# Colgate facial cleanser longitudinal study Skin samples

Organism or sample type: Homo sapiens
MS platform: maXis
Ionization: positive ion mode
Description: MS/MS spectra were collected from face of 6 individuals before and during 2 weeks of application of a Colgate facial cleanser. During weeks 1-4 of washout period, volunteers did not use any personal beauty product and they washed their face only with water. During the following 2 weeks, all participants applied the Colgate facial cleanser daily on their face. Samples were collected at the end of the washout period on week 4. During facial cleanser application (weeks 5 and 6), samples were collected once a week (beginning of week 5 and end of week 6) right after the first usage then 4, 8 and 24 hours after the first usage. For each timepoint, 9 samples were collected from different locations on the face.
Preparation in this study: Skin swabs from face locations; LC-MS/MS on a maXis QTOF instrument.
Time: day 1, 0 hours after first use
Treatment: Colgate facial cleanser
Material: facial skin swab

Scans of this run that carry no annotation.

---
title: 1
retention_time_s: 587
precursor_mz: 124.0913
x: [124.128, 124.092, 124.073, 123.973, 123.083]
rel: [1, 100, 57, 1, 1]

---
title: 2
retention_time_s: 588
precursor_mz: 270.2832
x: [268.248, 255.137, 252.212, 251.192, 251.164, 240.254, 212.129, 211.057, 186.112, 176.123, 169.094, 153.043, 137.053, 96.047, 95.092]
rel: [61, 80, 40, 51, 46, 47, 96, 18, 64, 60, 66, 71, 70, 69, 100]

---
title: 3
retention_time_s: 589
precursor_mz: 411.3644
x: [411.367, 409.379, 409.339, 349.118, 251.197, 243.099, 191.189, 155.083, 124.086, 110.068, 107.049, 97.068]
rel: [100, 8, 7, 9, 4, 11, 17, 11, 15, 15, 17, 17]

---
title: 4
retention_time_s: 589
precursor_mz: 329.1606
x: [329.160, 284.140, 271.164, 270.278, 269.144, 262.906, 209.194, 178.132, 174.997, 165.092, 157.042]
rel: [100, 12, 18, 30, 15, 9, 20, 7, 13, 10, 14]

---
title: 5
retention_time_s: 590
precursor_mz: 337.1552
x: [335.130, 321.318, 321.281, 281.188, 261.104, 248.034, 245.141, 220.023, 212.186, 211.008, 203.129, 198.198, 189.819, 177.078, 130.145, 125.131]
rel: [25, 38, 52, 58, 25, 24, 95, 24, 48, 80, 58, 49, 26, 58, 100, 52]

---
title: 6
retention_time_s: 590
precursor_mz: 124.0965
x: [124.102, 124.079, 123.104, 123.078]
rel: [82, 100, 3, 3]

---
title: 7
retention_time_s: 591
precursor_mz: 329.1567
x: [327.228, 327.216, 309.204, 293.242, 271.158, 261.915, 235.162, 222.092, 181.080, 180.131, 179.123, 139.057]
rel: [33, 21, 33, 14, 49, 45, 29, 68, 62, 58, 100, 58]

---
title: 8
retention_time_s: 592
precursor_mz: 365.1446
x: [363.249, 347.280, 311.317, 276.185, 265.148, 259.257, 248.113, 247.121, 243.125, 225.119, 171.120, 161.138]
rel: [100, 55, 92, 91, 41, 29, 64, 67, 49, 60, 60, 78]

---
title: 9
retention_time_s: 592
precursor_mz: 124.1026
x: [83.056]
rel: [100]

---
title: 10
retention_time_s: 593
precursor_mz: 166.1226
x: [166.120, 124.083]
rel: [100, 18]

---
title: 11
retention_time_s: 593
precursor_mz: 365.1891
x: [363.228, 363.199, 363.152, 349.255, 344.870, 336.906, 250.034, 243.089, 195.104, 133.074, 130.919, 87.057]
rel: [81, 100, 29, 20, 38, 37, 53, 56, 17, 66, 63, 63]

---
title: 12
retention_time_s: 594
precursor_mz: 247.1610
x: [206.139, 205.054, 148.091, 125.087, 124.083, 107.062]
rel: [12, 6, 6, 5, 100, 6]

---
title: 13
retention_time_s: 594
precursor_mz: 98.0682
x: [98.361, 98.071, 97.078]
rel: [4, 100, 20]

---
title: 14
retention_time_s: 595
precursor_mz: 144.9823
x: [132.140, 131.978, 131.952, 124.058, 123.972, 122.966, 121.982, 121.958, 103.966, 103.937]
rel: [1, 11, 7, 2, 4, 1, 100, 69, 5, 5]

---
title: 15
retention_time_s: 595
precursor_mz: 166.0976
x: [149.107, 149.064, 148.103, 142.986, 126.078, 125.100, 124.074]
rel: [72, 50, 69, 24, 52, 32, 100]

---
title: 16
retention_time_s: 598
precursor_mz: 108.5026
x: [98.023, 98.002, 90.905]
rel: [100, 52, 24]

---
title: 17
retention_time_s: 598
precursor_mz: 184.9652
x: [184.967, 179.964, 163.935, 161.983, 161.956, 161.934, 160.945, 143.973, 143.946, 141.977, 140.981, 139.981, 119.959, 117.989, 117.966, 116.959, 116.943, 99.956]
rel: [48, 94, 14, 44, 100, 50, 16, 27, 28, 13, 30, 13, 17, 23, 73, 42, 18, 30]

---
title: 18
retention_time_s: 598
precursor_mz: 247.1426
x: [224.945, 206.139, 203.121, 166.142, 165.143, 165.118, 165.066, 148.110, 148.075, 126.995, 125.106, 125.090, 125.081, 124.083, 124.045, 88.899, 83.059]
rel: [4, 4, 2, 6, 4, 4, 3, 5, 10, 2, 4, 6, 6, 100, 14, 2, 5]

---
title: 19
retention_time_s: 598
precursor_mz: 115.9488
x: [104.948, 95.928]
rel: [100, 80]

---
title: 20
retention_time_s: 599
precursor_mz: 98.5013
x: [96.995, 90.947, 90.926, 88.956, 87.986, 87.005, 81.938]
rel: [39, 62, 27, 38, 11, 100, 38]

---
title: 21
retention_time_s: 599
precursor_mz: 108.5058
x: [101.013, 99.953, 99.942, 98.936, 98.014, 95.938, 90.946, 90.927, 87.008, 85.986, 78.002]
rel: [17, 63, 45, 50, 100, 56, 83, 80, 55, 18, 72]

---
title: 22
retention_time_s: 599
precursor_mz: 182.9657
x: [182.964, 179.993, 177.997, 177.963, 161.960, 160.956, 159.980, 159.953, 158.981, 149.972, 141.969, 141.944, 131.966, 115.969, 113.972, 113.952, 97.977, 97.958]
rel: [5, 4, 5, 16, 3, 5, 37, 100, 5, 3, 10, 18, 8, 4, 2, 10, 6, 17]

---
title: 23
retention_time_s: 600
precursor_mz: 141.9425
x: [141.941, 135.949, 133.998, 131.967, 125.942, 122.949, 115.982, 115.960, 115.904, 113.957, 111.955, 100.910, 99.926, 97.979, 97.961, 97.930, 90.939, 84.950]
rel: [25, 8, 10, 93, 9, 6, 15, 29, 9, 78, 6, 21, 7, 44, 100, 8, 15, 7]
